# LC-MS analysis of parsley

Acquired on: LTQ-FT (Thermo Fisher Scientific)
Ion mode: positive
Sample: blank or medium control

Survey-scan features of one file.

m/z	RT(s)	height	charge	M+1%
906.6722	6009	6.8e3	-	-
327.6376	6009	5.7e3	-	-
657.5673	6011	1.4e4	-	-
839.5697	6011	1.1e4	-	-
426.2882	6011	1.1e4	-	-
1122.1848	6011	8.5e3	-	-
440.2670	6011	8.3e3	-	-
483.4085	6011	6.8e3	-	-
667.5148	6011	5.5e3	-	-
556.3848	6011	5.3e3	-	-
283.2826	6013	1.1e4	-	-
776.5735	6013	7.9e3	-	-
698.2477	6013	7.7e3	-	-
368.6004	6016	1.6e4	-	-
443.3344	6016	1.5e4	-	-
965.8213	6016	1.1e4	-	-
564.2763	6016	1.1e4	-	-
458.2780	6016	8.2e3	-	-
730.5100	6016	7.5e3	-	-
836.6209	6016	6.5e3	-	-
642.5153	6018	1.3e4	-	-
832.6369	6018	1.0e4	-	-
448.2605	6018	9.7e3	-	-
617.4609	6018	7.7e3	-	-
1105.8655	6018	6.0e3	-	-
440.2672	6020	1.0e4	-	-
642.5761	6020	9.2e3	-	-
483.3966	6020	5.9e3	-	-
1265.1318	6020	5.4e3	-	-
848.6320	6022	1.6e4	1	49
345.2820	6022	1.4e4	-	-
433.2993	6022	1.1e4	-	-
449.9421	6022	9.1e3	-	-
862.6457	6022	8.9e3	-	-
394.9379	6024	1.4e4	-	-
716.5521	6024	1.3e4	-	-
450.2237	6024	1.2e4	-	-
425.3197	6024	1.1e4	-	-
450.7875	6024	1.0e4	-	-
449.3803	6024	8.5e3	-	-
